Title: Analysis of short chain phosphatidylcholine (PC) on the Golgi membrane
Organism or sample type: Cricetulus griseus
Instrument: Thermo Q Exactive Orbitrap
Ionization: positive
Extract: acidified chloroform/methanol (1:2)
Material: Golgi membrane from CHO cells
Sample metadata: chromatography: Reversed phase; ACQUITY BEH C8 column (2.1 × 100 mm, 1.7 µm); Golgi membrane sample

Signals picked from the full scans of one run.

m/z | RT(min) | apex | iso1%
476.4311 | 15.82 | 4.1e5 | -
257.2262 | 15.82 | 3.8e5 | -
590.1955 | 15.85 | 4.0e6 | 22
606.1697 | 15.85 | 2.7e6 | 27
385.2734 | 15.85 | 1.7e6 | 31
605.3776 | 15.85 | 7.0e5 | 78
408.3020 | 15.85 | 5.1e5 | -
568.2138 | 15.85 | 5.0e5 | -
329.2109 | 15.85 | 5.0e5 | -
659.3840 | 15.85 | 4.7e5 | -
340.0043 | 15.85 | 4.3e5 | -
209.1535 | 15.85 | 4.1e5 | -
501.3900 | 15.87 | 4.2e6 | 31
613.2716 | 15.87 | 1.2e6 | 28
831.4995 | 15.87 | 1.1e6 | 45
253.1432 | 15.87 | 1.1e6 | -
509.3837 | 15.87 | 1.1e6 | 35
809.5175 | 15.87 | 6.6e5 | 48
241.1221 | 15.87 | 6.1e5 | -
297.1846 | 15.87 | 4.5e5 | -
792.5748 | 15.87 | 3.5e5 | -
421.4403 | 15.87 | 3.3e5 | -
477.4304 | 15.87 | 3.3e5 | -
531.3659 | 15.89 | 1.3e6 | 35
623.5038 | 15.89 | 9.7e5 | 50
499.3336 | 15.89 | 5.0e5 | -
547.3400 | 15.89 | 5.0e5 | -
497.3621 | 15.89 | 3.6e5 | -
381.3150 | 15.89 | 3.5e5 | -
774.5648 | 15.89 | 3.4e5 | 42
701.3242 | 15.92 | 3.8e6 | 32
735.4148 | 15.92 | 3.7e6 | 41
667.4208 | 15.92 | 2.3e6 | 46
752.4418 | 15.92 | 1.7e6 | 43
431.3519 | 15.92 | 1.2e6 | 32
723.4146 | 15.92 | 1.0e6 | 39
549.3786 | 15.92 | 8.7e5 | 31
381.3725 | 15.92 | 7.0e5 | 35
589.3886 | 15.92 | 5.2e5 | 38
664.4913 | 15.92 | 4.2e5 | -
435.3825 | 15.92 | 3.7e5 | -
776.5797 | 15.92 | 3.5e5 | 63
469.3652 | 15.94 | 4.8e6 | 34
395.3883 | 15.94 | 1.7e6 | 26
331.2993 | 15.94 | 1.2e6 | 27
340.3573 | 15.94 | 1.0e6 | 23
610.4027 | 15.94 | 1.0e6 | 63
487.3336 | 15.94 | 9.7e5 | 35
639.3215 | 15.94 | 8.7e5 | 31
751.4098 | 15.94 | 8.1e5 | 39
706.2797 | 15.94 | 5.9e5 | 29
485.3393 | 15.94 | 5.7e5 | -
355.2626 | 15.94 | 4.9e5 | -
399.3621 | 15.94 | 3.8e5 | -
773.3921 | 15.94 | 3.8e5 | -
345.3150 | 15.94 | 3.7e5 | -
423.2894 | 15.96 | 2.9e6 | 28
637.3057 | 15.96 | 6.8e5 | 30
492.4406 | 15.96 | 6.7e5 | 46
441.2998 | 15.96 | 6.4e5 | 39
366.3725 | 15.96 | 5.2e5 | -
796.4677 | 15.96 | 4.9e5 | -
381.2423 | 15.96 | 4.0e5 | -
398.3989 | 15.96 | 3.7e5 | -
625.4465 | 15.99 | 1.7e6 | 41
536.3978 | 15.99 | 6.7e5 | 30
566.1763 | 15.99 | 3.3e5 | -
697.5254 | 16.01 | 2.5e6 | 46
507.4775 | 16.01 | 9.1e5 | 37
707.4128 | 16.01 | 8.8e5 | 39
363.3619 | 16.01 | 8.7e5 | 29
642.4732 | 16.01 | 8.5e5 | 48
437.3411 | 16.01 | 6.1e5 | 36
662.4571 | 16.04 | 1.2e6 | 90
801.5523 | 16.06 | 5.5e5 | 60
767.4409 | 16.06 | 4.3e5 | 43
489.4282 | 16.06 | 4.2e5 | 34
623.3264 | 16.08 | 1.2e6 | 32
428.3520 | 16.08 | 9.0e5 | 27
747.4508 | 16.08 | 5.6e5 | 51
987.1990 | 16.08 | 4.3e5 | -
570.4369 | 16.08 | 4.3e5 | 38
369.3364 | 16.08 | 4.3e5 | -
982.2436 | 16.11 | 2.9e6 | 36
510.8767 | 16.11 | 1.7e6 | 60
469.3303 | 16.11 | 1.2e6 | 34
468.3472 | 16.11 | 8.1e5 | 32
609.2768 | 16.13 | 4.1e6 | 25
447.3468 | 16.13 | 2.8e6 | 31
711.3786 | 16.13 | 8.0e5 | 46
537.4149 | 16.13 | 5.3e5 | 36
582.4729 | 16.16 | 1.4e6 | 38
559.3969 | 16.16 | 1.2e6 | 37
835.5333 | 16.16 | 9.0e5 | 50
616.4788 | 16.16 | 5.7e5 | -
449.4352 | 16.16 | 5.0e5 | -
368.2343 | 16.18 | 4.0e6 | 27
383.3517 | 16.18 | 3.3e6 | 27
393.3724 | 16.18 | 3.2e6 | 28
367.2266 | 16.18 | 2.7e6 | -
857.5152 | 16.18 | 1.6e6 | 48
255.1377 | 16.18 | 1.4e6 | 21
705.4041 | 16.18 | 1.0e6 | 55
551.3739 | 16.18 | 9.1e5 | 36
365.3412 | 16.18 | 7.3e5 | 24
311.2003 | 16.18 | 6.6e5 | 20
484.4362 | 16.18 | 4.0e5 | -
405.3340 | 16.18 | 3.8e5 | -
657.4041 | 16.18 | 3.8e5 | 34
879.4968 | 16.18 | 3.7e5 | -
719.4201 | 16.18 | 3.5e5 | 41
852.5607 | 16.18 | 3.5e5 | -
379.3932 | 16.20 | 4.6e5 | 33
419.3878 | 16.20 | 4.6e5 | 33
261.1482 | 16.20 | 3.8e5 | -
437.3048 | 16.23 | 9.7e5 | 34
337.3461 | 16.23 | 5.9e5 | 22
669.4051 | 16.23 | 4.5e5 | -
353.2923 | 16.23 | 3.8e5 | -
702.5061 | 16.25 | 6.9e5 | -
449.3983 | 16.25 | 5.2e5 | 34
698.4990 | 16.25 | 5.0e5 | 55
353.2473 | 16.28 | 3.9e6 | 25
670.4683 | 16.28 | 2.4e6 | 41
533.3836 | 16.28 | 1.6e6 | 35
653.4413 | 16.28 | 1.3e6 | 43
241.1220 | 16.28 | 9.4e5 | -
515.3732 | 16.28 | 8.8e5 | 27
936.6198 | 16.28 | 6.3e5 | 57
413.3259 | 16.28 | 5.7e5 | -
268.2996 | 16.28 | 4.0e5 | -
513.3495 | 16.30 | 2.1e6 | 37
370.2502 | 16.30 | 1.1e6 | 37
547.4027 | 16.30 | 9.4e5 | 40
539.3740 | 16.32 | 2.7e6 | 30
562.4493 | 16.32 | 5.4e5 | -
569.3841 | 16.32 | 3.5e5 | -
367.3569 | 16.35 | 9.8e5 | -
705.5764 | 16.35 | 8.6e5 | 57
540.4259 | 16.35 | 6.9e5 | 33
555.3481 | 16.35 | 5.3e5 | -
387.1928 | 16.35 | 4.0e5 | -
723.5406 | 16.37 | 2.8e6 | 43
752.4417 | 16.37 | 2.4e6 | 41
599.5034 | 16.37 | 2.2e6 | 44
625.4231 | 16.37 | 1.8e6 | 36
377.3773 | 16.37 | 1.7e6 | 29
599.2561 | 16.37 | 1.6e6 | 23
409.4039 | 16.37 | 1.2e6 | 29
412.4145 | 16.37 | 1.2e6 | 22
511.3783 | 16.37 | 9.7e5 | 32
690.5076 | 16.37 | 5.7e5 | 40
715.3033 | 16.37 | 5.4e5 | 29
413.3773 | 16.37 | 4.9e5 | 32
425.3624 | 16.37 | 4.5e5 | 24
497.3624 | 16.37 | 4.4e5 | -
520.8674 | 16.39 | 2.0e6 | 61
752.5223 | 16.39 | 1.4e6 | 52
421.3096 | 16.39 | 7.4e5 | 32
327.1951 | 16.39 | 4.5e5 | -
729.5265 | 16.39 | 4.4e5 | -
271.1325 | 16.39 | 3.8e5 | -
624.5204 | 16.42 | 1.2e6 | -
417.3719 | 16.42 | 3.9e5 | -
483.3467 | 16.44 | 1.2e6 | 34
722.5334 | 16.44 | 7.5e5 | -
451.4507 | 16.44 | 7.5e5 | 32
563.5034 | 16.44 | 7.2e5 | -
753.3544 | 16.44 | 4.4e5 | 41
669.4397 | 16.44 | 4.2e5 | 36
651.4256 | 16.44 | 3.5e5 | -
700.4886 | 16.47 | 5.2e6 | 45
841.4566 | 16.47 | 2.5e6 | 53
549.3783 | 16.47 | 2.2e6 | 31
858.4834 | 16.47 | 1.1e6 | 46
628.2677 | 16.47 | 8.8e5 | 29
691.4176 | 16.47 | 8.0e5 | 46
716.4607 | 16.47 | 7.2e5 | -
644.2413 | 16.47 | 6.3e5 | -
686.4621 | 16.47 | 5.4e5 | 53
714.4953 | 16.47 | 5.3e5 | 57
363.2196 | 16.47 | 4.7e5 | -
433.4037 | 16.47 | 4.6e5 | -
421.4038 | 16.47 | 4.6e5 | 34
453.3489 | 16.47 | 4.5e5 | 41
651.3439 | 16.47 | 4.3e5 | -
707.3916 | 16.47 | 4.0e5 | -
446.4203 | 16.47 | 3.5e5 | -
482.4201 | 16.47 | 3.4e5 | 47
671.4209 | 16.49 | 1.8e6 | 37
465.3936 | 16.49 | 5.0e5 | 37
594.4861 | 16.49 | 4.6e5 | -
996.2587 | 16.51 | 1.8e6 | 31
711.3445 | 16.51 | 1.3e6 | 40
423.2889 | 16.51 | 1.3e6 | 37
723.4147 | 16.51 | 9.6e5 | 44
683.4196 | 16.51 | 9.3e5 | 55
339.3254 | 16.51 | 5.8e5 | -
768.4755 | 16.51 | 3.6e5 | -
461.3621 | 16.51 | 3.4e5 | -
407.3880 | 16.54 | 4.0e6 | 32
750.5636 | 16.54 | 3.8e5 | 46
603.4289 | 16.56 | 4.7e6 | 35
551.3283 | 16.56 | 3.5e6 | 37
737.5669 | 16.56 | 2.6e6 | 50
726.5039 | 16.56 | 2.4e6 | 37
678.5550 | 16.56 | 1.1e6 | 22
728.5218 | 16.56 | 8.3e5 | -
625.4102 | 16.56 | 8.3e5 | 25
711.5408 | 16.56 | 8.1e5 | 41
475.2971 | 16.56 | 4.0e5 | -
751.4450 | 16.56 | 3.9e5 | -
481.3682 | 16.58 | 3.7e6 | 30
492.4081 | 16.58 | 2.2e6 | 28
504.4440 | 16.58 | 1.5e6 | -
551.5037 | 16.58 | 1.3e6 | 42
497.3423 | 16.58 | 9.3e5 | -
475.3808 | 16.58 | 7.8e5 | -
907.5309 | 16.58 | 4.9e5 | 40
497.3626 | 16.58 | 4.9e5 | -
393.4088 | 16.58 | 4.1e5 | -
389.3775 | 16.58 | 3.5e5 | -
763.4454 | 16.61 | 2.3e6 | 51
466.4246 | 16.61 | 1.0e6 | 33
780.4728 | 16.61 | 6.7e5 | 48
859.5300 | 16.61 | 4.7e5 | -
587.4347 | 16.61 | 4.7e5 | -
387.1799 | 16.61 | 3.9e5 | -
698.4985 | 16.63 | 2.5e6 | -
367.2263 | 16.63 | 2.4e6 | -
707.4193 | 16.63 | 1.3e6 | 54
990.7901 | 16.63 | 1.1e6 | 31
571.3791 | 16.63 | 8.4e5 | -
465.4667 | 16.63 | 8.0e5 | -
399.2885 | 16.63 | 6.6e5 | -
678.3243 | 16.63 | 4.0e5 | -
368.2344 | 16.66 | 4.5e6 | 20
590.4828 | 16.66 | 1.3e6 | -
885.5484 | 16.66 | 1.2e6 | -
725.4367 | 16.66 | 7.5e5 | -
734.5693 | 16.66 | 6.6e5 | -
716.5222 | 16.66 | 6.1e5 | -
735.5008 | 16.66 | 5.9e5 | -
809.5147 | 16.66 | 5.1e5 | -
313.2733 | 16.66 | 4.1e5 | -
707.5306 | 16.68 | 1.4e6 | -
778.5376 | 16.70 | 3.6e6 | 47
685.4367 | 16.70 | 2.1e6 | -
604.4956 | 16.70 | 8.0e5 | -
291.1986 | 16.73 | 3.7e6 | -
760.5115 | 16.73 | 3.3e6 | 42
719.5689 | 16.75 | 2.5e6 | 44
977.7483 | 16.77 | 4.6e6 | 63
214.0840 | 16.77 | 5.2e5 | -
531.0933 | 16.80 | 3.1e6 | -
363.2194 | 16.80 | 2.1e6 | -
589.4622 | 16.82 | 2.7e6 | -
590.4828 | 16.82 | 8.4e5 | -
765.4618 | 16.85 | 4.4e6 | 50
589.5191 | 16.85 | 1.2e6 | -
626.5220 | 16.87 | 4.2e6 | -
567.4291 | 16.87 | 2.0e6 | -
529.4225 | 16.87 | 1.9e6 | 38
379.2143 | 16.87 | 1.5e6 | -
678.5627 | 16.87 | 1.2e6 | -
536.4135 | 16.87 | 8.3e5 | -
361.2039 | 16.87 | 6.9e5 | -
702.2136 | 16.89 | 4.5e6 | 64
668.4744 | 16.89 | 3.2e6 | 77
554.4407 | 16.89 | 2.7e6 | 33
479.4825 | 16.89 | 2.2e6 | 31
423.2884 | 16.89 | 1.2e6 | 44
409.4037 | 16.89 | 1.1e6 | -
662.4758 | 16.89 | 8.7e5 | -
672.5395 | 16.89 | 6.3e5 | -
716.5221 | 16.89 | 5.7e5 | -
618.2263 | 16.89 | 5.3e5 | -
678.5076 | 16.89 | 5.2e5 | -
654.5292 | 16.89 | 4.9e5 | -
445.9849 | 16.92 | 1.9e6 | 71
585.3588 | 16.92 | 1.7e6 | -
311.2577 | 16.92 | 1.3e6 | 18
515.3640 | 16.92 | 9.2e5 | -
902.5751 | 16.92 | 7.9e5 | -
644.5084 | 16.92 | 6.4e5 | -
385.2729 | 16.92 | 5.4e5 | -
523.4718 | 16.92 | 4.8e5 | -
578.4725 | 16.92 | 3.7e5 | -
878.5715 | 16.92 | 3.6e5 | -
387.1799 | 16.92 | 3.3e5 | -
885.5482 | 16.94 | 1.8e6 | -
503.4121 | 16.94 | 8.2e5 | -
714.5032 | 16.94 | 7.7e5 | -
701.6187 | 16.94 | 7.4e5 | -
907.5293 | 16.94 | 5.0e5 | -
209.1533 | 16.94 | 3.7e5 | -
819.0634 | 16.94 | 3.6e5 | -
323.3304 | 16.94 | 3.5e5 | -
390.3103 | 16.94 | 3.4e5 | -
426.4305 | 16.94 | 3.4e5 | -
353.3409 | 16.94 | 3.3e5 | -
662.5114 | 16.96 | 2.3e6 | 47
752.5196 | 16.96 | 1.5e6 | 40
381.3722 | 16.96 | 1.3e6 | 33
363.3617 | 16.96 | 8.9e5 | -
547.3556 | 16.96 | 7.3e5 | -
596.1362 | 16.96 | 6.4e5 | 55
456.3467 | 16.96 | 5.6e5 | 38
429.0881 | 16.96 | 5.6e5 | -
297.0820 | 16.96 | 5.3e5 | -
535.5083 | 16.96 | 4.5e5 | -
723.4144 | 16.96 | 3.9e5 | -
225.0426 | 16.96 | 3.9e5 | -
285.0094 | 16.96 | 3.6e5 | -
546.0436 | 16.96 | 3.4e5 | -
355.0694 | 16.99 | 4.7e6 | 25
371.1007 | 16.99 | 3.1e6 | 24
549.4873 | 16.99 | 2.9e6 | 38
734.4962 | 16.99 | 1.9e6 | 63
299.0613 | 16.99 | 1.8e6 | -
593.1574 | 16.99 | 1.5e6 | 54
370.2499 | 16.99 | 1.4e6 | -
445.1195 | 16.99 | 1.3e6 | 43
859.5303 | 16.99 | 9.2e5 | 59
595.1360 | 16.99 | 8.5e5 | -
423.4191 | 16.99 | 7.8e5 | -
711.5411 | 16.99 | 6.8e5 | -
577.1261 | 16.99 | 6.7e5 | 54
727.5740 | 16.99 | 6.5e5 | -
449.4349 | 16.99 | 5.6e5 | -
657.5926 | 16.99 | 4.5e5 | -
426.3115 | 16.99 | 4.4e5 | -
834.5840 | 16.99 | 4.3e5 | 57
377.3770 | 16.99 | 4.3e5 | -
407.4241 | 16.99 | 4.0e5 | -
300.0607 | 16.99 | 3.9e5 | -
351.3618 | 16.99 | 3.5e5 | -
557.2785 | 16.99 | 3.3e5 | -
808.5124 | 17.01 | 1.4e6 | 60
421.4034 | 17.01 | 1.1e6 | -
359.3304 | 17.01 | 9.1e5 | -
395.3878 | 17.01 | 7.1e5 | -
721.5819 | 17.01 | 6.3e5 | -
223.0633 | 17.01 | 6.1e5 | -
698.5574 | 17.01 | 6.0e5 | -
281.0505 | 17.01 | 5.8e5 | -
680.5463 | 17.01 | 5.0e5 | 42
465.4667 | 17.01 | 4.9e5 | -
473.4007 | 17.01 | 4.7e5 | -
433.4033 | 17.01 | 4.3e5 | -
839.5547 | 17.01 | 4.0e5 | -
329.1743 | 17.01 | 3.5e5 | -
373.3461 | 17.01 | 3.5e5 | -
445.3673 | 17.04 | 1.3e6 | -
721.5460 | 17.04 | 8.6e5 | -
502.4825 | 17.04 | 7.4e5 | 38
379.3929 | 17.04 | 7.0e5 | 28
413.3047 | 17.04 | 6.7e5 | -
742.5345 | 17.04 | 6.6e5 | -
393.4087 | 17.04 | 6.3e5 | -
613.5194 | 17.04 | 5.9e5 | -
736.5130 | 17.04 | 5.5e5 | -
964.5143 | 17.04 | 5.1e5 | -
338.3413 | 17.04 | 3.6e5 | -
459.4195 | 17.04 | 3.4e5 | -
854.5712 | 17.06 | 1.7e6 | 54
623.5036 | 17.06 | 9.5e5 | -
475.2967 | 17.06 | 7.2e5 | -
740.5186 | 17.06 | 5.6e5 | -
762.5058 | 17.06 | 4.8e5 | 56
452.3944 | 17.06 | 4.0e5 | -
463.4509 | 17.06 | 3.8e5 | -
712.4922 | 17.06 | 3.5e5 | -
964.2630 | 17.06 | 3.3e5 | -
775.5319 | 17.06 | 3.3e5 | -
688.4921 | 17.08 | 2.3e6 | 55
533.1539 | 17.08 | 1.5e6 | 43
552.1957 | 17.08 | 1.2e6 | 56
792.5526 | 17.08 | 1.2e6 | 62
238.0777 | 17.08 | 9.0e5 | -
748.5477 | 17.08 | 7.3e5 | 45
239.0755 | 17.08 | 6.8e5 | -
822.5259 | 17.08 | 6.5e5 | 53
391.3928 | 17.08 | 6.3e5 | -
311.0972 | 17.08 | 5.8e5 | -
745.4337 | 17.08 | 4.6e5 | -
841.4567 | 17.11 | 4.4e6 | 52
830.5690 | 17.11 | 3.2e6 | 53
715.5734 | 17.11 | 1.3e6 | -
785.3916 | 17.11 | 9.9e5 | 61
549.5231 | 17.11 | 7.9e5 | -
363.2887 | 17.11 | 5.9e5 | -
704.6596 | 17.11 | 4.7e5 | -
904.5869 | 17.11 | 4.0e5 | -
383.2212 | 17.11 | 3.4e5 | -
834.5280 | 17.13 | 1.6e6 | 76
625.4235 | 17.13 | 8.3e5 | -
784.5119 | 17.13 | 7.2e5 | 63
477.4669 | 17.13 | 4.8e5 | -
802.5351 | 17.13 | 4.5e5 | -
